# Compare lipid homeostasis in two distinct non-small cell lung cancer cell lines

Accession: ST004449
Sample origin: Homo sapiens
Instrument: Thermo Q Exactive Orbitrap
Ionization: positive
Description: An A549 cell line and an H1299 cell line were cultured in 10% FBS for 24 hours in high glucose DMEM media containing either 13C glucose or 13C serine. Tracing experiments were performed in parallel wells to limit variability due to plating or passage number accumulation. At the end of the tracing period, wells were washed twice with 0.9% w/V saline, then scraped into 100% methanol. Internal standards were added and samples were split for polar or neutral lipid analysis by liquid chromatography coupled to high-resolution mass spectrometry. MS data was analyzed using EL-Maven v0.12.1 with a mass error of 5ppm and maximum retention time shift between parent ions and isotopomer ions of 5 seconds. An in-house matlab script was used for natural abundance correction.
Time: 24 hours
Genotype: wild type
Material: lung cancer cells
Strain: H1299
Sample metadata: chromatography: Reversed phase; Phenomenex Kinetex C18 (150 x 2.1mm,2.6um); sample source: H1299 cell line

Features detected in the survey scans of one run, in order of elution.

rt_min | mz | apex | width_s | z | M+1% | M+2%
16.93 | 898.7270 | 1.7e6 | 11 | - | - | -
16.93 | 903.7436 | 1.3e6 | 11 | - | - | -
16.93 | 900.7336 | 1.2e6 | 11 | 1 | 91 | -
16.93 | 912.7734 | 3.2e5 | 11 | - | - | -
17.01 | 806.7240 | 2.8e5 | 24 | - | - | -
17.01 | 1449.9764 | 2.4e5 | 9 | - | - | -
17.04 | 573.4878 | 2.7e5 | 9 | 1 | 43 | -
17.05 | 978.8496 | 1.4e6 | 43 | 1 | 73 | -
17.05 | 1425.9816 | 5.4e5 | 9 | 1 | 89 | 43
17.05 | 601.5193 | 3.6e5 | 10 | - | - | -
17.05 | 1447.9633 | 3.6e5 | 9 | 1 | 83 | -
17.06 | 568.5349 | 2.7e5 | 16 | - | - | -
17.08 | 572.5249 | 2.4e5 | 7 | 1 | 30 | -
17.09 | 846.7572 | 2.3e6 | 16 | 1 | 51 | -
17.09 | 840.7971 | 8.8e5 | 16 | - | - | -
17.09 | 1054.2982 | 5.9e5 | 6 | 1 | 105 | 94
17.09 | 862.7316 | 2.7e5 | 16 | - | - | -
17.10 | 980.8560 | 3.3e5 | 43 | - | - | -
17.11 | 925.7374 | 2.7e5 | 9 | - | - | -
17.11 | 1648.4495 | 2.4e5 | 18 | - | - | -
17.12 | 922.7273 | 4.7e5 | 9 | - | - | -
17.15 | 923.7307 | 2.8e5 | 9 | 1 | 89 | -
17.15 | 926.7407 | 2.6e5 | 9 | 1 | 93 | 76
17.19 | 1222.9340 | 2.4e5 | 248 | - | - | -
17.20 | 1078.8367 | 3.8e5 | 283 | - | - | -
17.21 | 726.6975 | 1.4e6 | 17 | 1 | 26 | 5
17.24 | 725.6942 | 2.5e6 | 17 | - | - | -
17.25 | 647.5740 | 3.6e5 | 15 | 1 | 50 | -
17.26 | 730.6493 | 3.8e5 | 16 | - | - | -
17.31 | 1453.0014 | 2.6e5 | 11 | 1 | 54 | 30
17.32 | 836.7715 | 1.6e6 | 21 | 1 | 60 | 19
17.37 | 1451.9983 | 3.1e5 | 11 | - | - | -
17.38 | 578.5136 | 2.6e5 | 12 | 1 | 41 | 29
17.39 | 891.8218 | 2.4e6 | 39 | - | - | -
17.39 | 768.7083 | 8.8e5 | 13 | 1 | 48 | 14
17.39 | 740.7132 | 2.4e5 | 8 | - | - | -
17.39 | 1424.9675 | 2.4e5 | 11 | - | - | -
17.43 | 1423.9641 | 2.7e5 | 12 | - | - | -
17.44 | 892.8247 | 7.5e5 | 34 | 1 | 23 | -
17.44 | 575.5037 | 6.5e5 | 12 | 1 | 43 | 11
17.44 | 1401.9823 | 4.0e5 | 10 | 1 | 80 | 45
17.45 | 895.7742 | 3.6e5 | 33 | - | - | -
17.49 | 832.7165 | 4.5e5 | 13 | 1 | 57 | 19
17.50 | 721.5781 | 7.0e5 | 8 | 1 | 45 | -
17.51 | 696.6659 | 2.8e5 | 27 | - | - | -
17.55 | 885.6743 | 3.2e5 | 16 | 1 | 68 | 22
17.56 | 880.7192 | 1.6e6 | 16 | 1 | 67 | 21
17.56 | 727.5666 | 9.4e5 | 6 | 1 | 49 | 15
17.56 | 863.6925 | 8.2e5 | 17 | 1 | 68 | 22
17.56 | 744.5931 | 6.9e5 | 7 | 1 | 57 | 14
17.56 | 924.8026 | 5.2e5 | 35 | 1 | 67 | -
17.56 | 749.5483 | 2.5e5 | 6 | 1 | 53 | -
17.59 | 732.6175 | 8.1e5 | 8 | 1 | 47 | -
17.60 | 858.7320 | 2.4e5 | 17 | - | - | -
17.71 | 1449.9794 | 5.5e5 | 10 | 1 | 87 | 47
17.71 | 604.5290 | 3.5e5 | 10 | - | - | -
17.71 | 578.5136 | 2.7e5 | 11 | 1 | 48 | -
17.72 | 1427.9979 | 8.5e5 | 10 | 1 | 88 | 44
17.72 | 601.5193 | 8.1e5 | 11 | 1 | 36 | 9
17.72 | 575.5037 | 7.1e5 | 11 | 1 | 35 | 10
17.72 | 1437.0278 | 3.2e5 | 10 | 1 | 77 | 61
17.72 | 1445.0207 | 2.8e5 | 10 | 1 | 93 | 41
17.73 | 660.6145 | 1.4e6 | 279 | - | - | -
17.73 | 858.6961 | 2.6e5 | 8 | 1 | 58 | 46
17.74 | 986.9123 | 8.1e5 | 71 | 1 | 69 | -
17.79 | 684.6141 | 9.4e5 | 14 | 1 | 42 | 10
17.82 | 584.5617 | 1.5e6 | 7 | 1 | 37 | 8
17.90 | 950.8180 | 2.9e5 | 55 | 1 | 68 | -
17.91 | 874.7273 | 4.3e5 | 12 | - | - | -
17.91 | 799.6791 | 3.6e5 | 13 | 1 | 51 | -
17.93 | 680.6336 | 7.9e5 | 18 | - | - | -
17.93 | 868.7406 | 3.2e5 | 13 | 1 | 58 | -
17.96 | 681.6369 | 4.0e5 | 17 | 1 | 27 | -
17.97 | 688.6028 | 3.4e5 | 13 | 1 | 45 | -
17.99 | 675.6781 | 1.3e6 | 17 | 1 | 47 | 11
18.00 | 1128.3169 | 3.8e5 | 7 | 1 | 94 | 98
18.01 | 601.5192 | 8.6e5 | 11 | 1 | 42 | 9
18.01 | 604.5289 | 4.4e5 | 11 | 1 | 41 | -
18.01 | 1079.8382 | 3.3e5 | 282 | - | - | -
18.03 | 1454.0128 | 5.7e5 | 11 | 1 | 97 | -
18.04 | 1476.9983 | 3.2e5 | 12 | - | - | -
18.06 | 877.8367 | 3.3e5 | 29 | 1 | 75 | 102
18.06 | 1456.0196 | 2.6e5 | 11 | 1 | 55 | 30
18.07 | 900.7430 | 1.3e6 | 13 | 1 | 58 | -
18.07 | 669.6378 | 7.9e5 | 19 | 1 | 50 | 19
18.07 | 1117.9817 | 5.5e5 | 243 | - | - | -
18.07 | 1475.9948 | 3.6e5 | 12 | - | - | -
18.07 | 909.7724 | 3.0e5 | 15 | 1 | 74 | 67
18.07 | 881.8507 | 2.7e5 | 25 | 1 | 54 | 53
18.07 | 1471.0375 | 2.6e5 | 10 | - | - | -
18.07 | 682.6817 | 2.4e5 | 19 | 1 | 58 | 102
18.08 | 900.8023 | 1.9e6 | 30 | - | - | -
18.08 | 905.7588 | 6.6e5 | 16 | 1 | 89 | 65
18.08 | 724.7180 | 3.4e5 | 9 | - | - | -
18.09 | 902.7493 | 6.4e5 | 13 | 1 | 88 | 84
18.09 | 908.7691 | 3.3e5 | 16 | - | - | -
18.13 | 668.6344 | 1.6e6 | 21 | - | - | -
18.16 | 930.7719 | 2.4e5 | 14 | - | - | -
18.17 | 516.4261 | 9.0e5 | 2 | - | - | -
18.17 | 544.4574 | 3.9e5 | 2 | - | - | -
